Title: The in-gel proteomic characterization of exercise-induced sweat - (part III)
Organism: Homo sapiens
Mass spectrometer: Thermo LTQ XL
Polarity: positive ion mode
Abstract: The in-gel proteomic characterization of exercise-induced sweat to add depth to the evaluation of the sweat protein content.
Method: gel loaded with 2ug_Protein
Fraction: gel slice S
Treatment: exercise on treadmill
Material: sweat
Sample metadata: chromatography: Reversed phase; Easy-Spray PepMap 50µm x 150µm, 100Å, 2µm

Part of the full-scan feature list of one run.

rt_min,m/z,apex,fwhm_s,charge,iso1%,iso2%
32.02,688.082,3.0e4,39,-,-,-
32.02,688.333,1.8e4,47,-,-,-
32.29,674.078,2.9e4,40,-,-,-
32.29,673.577,2.1e4,40,-,-,-
32.42,1020.534,2.6e4,70,1,61,21
32.42,674.327,1.6e4,86,-,-,-
32.55,744.399,2.1e4,40,2,79,-
32.68,588.291,2.1e4,70,2,55,-
32.95,905.457,1.5e4,32,-,-,-
33.08,771.495,3.2e5,31,1,36,11
33.08,658.411,2.7e5,31,1,34,5
33.08,971.611,2.3e5,38,1,52,15
33.08,486.309,2.2e5,38,2,54,-
33.08,413.238,7.0e4,24,-,-,-
33.08,587.374,5.0e4,24,1,28,-
33.08,359.264,4.3e4,24,-,-,-
33.08,385.243,3.1e4,38,-,-,-
33.08,458.332,3.1e4,24,-,-,-
33.08,386.252,2.3e4,31,-,-,-
33.08,526.322,2.1e4,54,-,-,-
33.34,737.704,3.4e6,22,3,121,-
33.34,1106.555,8.3e5,37,1,30,-
33.34,1107.056,5.2e5,30,-,-,-
33.34,1117.545,2.2e5,30,-,-,-
33.34,496.262,1.3e5,38,-,-,-
33.34,745.700,3.6e4,29,-,-,-
33.34,695.053,2.7e4,29,-,-,-
33.34,997.480,2.6e4,22,-,-,-
33.46,878.434,7.6e5,38,1,40,-
33.46,779.365,5.0e5,38,1,40,-
33.46,991.518,2.9e5,38,1,57,-
33.46,1120.561,1.7e5,46,-,-,-
33.46,560.783,1.7e5,54,-,-,-
33.46,664.339,8.9e4,62,-,-,-
33.46,589.294,7.5e4,38,1,18,-
33.46,774.865,5.8e4,62,-,-,-
33.46,1421.670,3.3e4,54,-,-,-
33.59,742.376,1.3e6,30,3,128,-
33.59,747.382,3.7e5,31,1,11,-
33.59,747.716,2.3e5,23,-,-,-
